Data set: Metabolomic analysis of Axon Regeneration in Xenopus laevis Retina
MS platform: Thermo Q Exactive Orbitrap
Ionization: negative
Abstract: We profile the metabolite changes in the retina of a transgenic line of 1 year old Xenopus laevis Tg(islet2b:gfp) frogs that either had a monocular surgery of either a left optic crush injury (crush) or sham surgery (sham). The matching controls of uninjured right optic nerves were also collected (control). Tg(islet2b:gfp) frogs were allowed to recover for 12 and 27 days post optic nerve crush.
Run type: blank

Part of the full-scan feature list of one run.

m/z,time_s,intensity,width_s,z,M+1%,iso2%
102.0183,248,5.7e4,66,-,-,-
143.0339,248,5.5e4,56,-,-,-
180.8117,248,5.3e4,36,-,-,-
87.7002,248,5.1e4,28,-,-,-
160.8410,251,4.9e6,15,-,-,-
80.9735,251,2.6e6,13,-,-,-
82.9528,251,1.3e6,23,-,-,-
91.0255,251,7.2e5,10,-,-,-
91.0171,251,1.7e5,46,-,-,-
127.0137,251,1.2e5,56,-,-,-
157.0096,251,9.5e4,69,-,-,-
172.8669,251,9.0e4,59,-,-,-
169.8730,251,8.4e4,48,-,-,-
90.5171,251,7.8e4,43,-,-,-
91.4911,251,7.6e4,30,-,-,-
192.0506,251,6.9e4,71,-,-,-
99.0074,251,5.2e4,30,-,-,-
91.0022,253,5.6e8,25,1,2,1
92.0056,253,1.2e7,13,-,-,-
82.9706,253,1.0e6,18,-,-,-
75.0074,253,3.7e5,58,-,-,-
129.0545,253,2.6e5,61,-,-,-
117.0181,253,2.5e5,58,-,-,-
131.0338,253,2.3e5,56,-,-,-
87.0073,253,1.6e5,66,-,-,-
116.0341,253,1.5e5,56,-,-,-
144.9907,253,1.5e5,61,-,-,-
137.0233,253,1.2e5,41,-,-,-
159.0653,253,1.0e5,46,-,-,-
112.9980,253,9.2e4,56,-,-,-
129.0181,253,7.7e4,25,-,-,-
144.8925,253,6.7e4,48,-,-,-
171.8700,253,6.5e4,41,-,-,-
133.0395,253,5.4e4,51,-,-,-
91.0022,256,5.2e8,13,1,2,1
132.8667,256,1.5e7,38,-,-,-
134.8646,256,5.0e6,38,-,-,-
174.9551,256,1.2e6,20,-,-,-
138.8590,256,6.7e5,33,-,-,-
235.9257,256,5.4e5,18,-,-,-
84.0077,256,4.1e5,10,-,-,-
249.9415,256,1.9e5,23,-,-,-
224.8030,256,1.3e5,36,-,-,-
115.0388,256,9.4e4,58,-,-,-
188.9709,256,9.0e4,46,-,-,-
90.5180,256,7.9e4,53,-,-,-
103.0387,256,6.5e4,56,-,-,-
173.0811,256,5.6e4,58,-,-,-
91.0022,258,5.4e8,10,1,2,1
134.8638,258,7.3e6,28,-,-,-
136.8619,258,3.8e6,46,-,-,-
190.9277,258,1.3e6,36,-,-,-
136.8608,258,1.2e6,38,-,-,-
159.8684,258,6.1e5,15,-,-,-
125.8979,258,3.2e5,38,-,-,-
140.9849,258,2.6e5,41,-,-,-
192.9281,258,1.9e5,56,-,-,-
113.9877,258,1.7e5,87,-,-,-
178.8146,258,1.5e5,48,-,-,-
227.7933,258,9.8e4,43,-,-,-
91.4902,258,7.3e4,56,-,-,-
191.8543,258,6.9e4,48,-,-,-
191.9350,258,5.5e4,28,-,-,-
230.7659,258,5.3e4,20,-,-,-
130.0498,258,4.9e4,61,-,-,-
91.0014,261,1.1e7,8,-,-,-
158.9900,261,6.9e5,61,-,-,-
219.0963,261,5.8e5,64,-,-,-
189.8573,261,3.5e5,58,-,-,-
107.9926,261,2.7e5,64,-,-,-
142.8955,261,1.7e5,51,-,-,-
307.9605,261,1.3e5,48,-,-,-
130.0134,261,1.1e5,46,-,-,-
144.8938,261,1.1e5,28,-,-,-
121.0130,261,9.3e4,58,-,-,-
194.9236,261,7.1e4,36,-,-,-
309.9582,261,6.1e4,36,-,-,-
87.6977,261,5.0e4,36,-,-,-
114.9885,261,4.8e4,58,-,-,-
105.0180,263,6.1e6,43,1,4,1
158.9775,263,4.0e6,13,-,-,-
84.0078,263,4.4e5,23,-,-,-
91.0100,263,4.3e5,13,-,-,-
91.0715,263,1.4e5,20,-,-,-
305.9631,263,1.3e5,51,-,-,-
201.1220,263,1.2e5,64,-,-,-
119.0338,263,1.1e5,51,-,-,-
188.9323,263,9.7e4,53,-,-,-
135.0287,263,7.6e4,43,-,-,-
98.9055,263,7.6e4,58,-,-,-
91.0305,263,7.2e4,58,-,-,-
90.9724,263,5.9e4,51,-,-,-
187.8602,266,6.2e5,46,-,-,-
204.9435,266,1.5e5,59,-,-,-
90.9525,266,1.2e5,28,-,-,-
91.0411,266,7.8e4,36,-,-,-
91.0509,266,7.1e4,15,-,-,-
183.8475,266,7.1e4,81,-,-,-
90.9099,266,6.5e4,41,-,-,-
90.9144,266,5.6e4,56,-,-,-
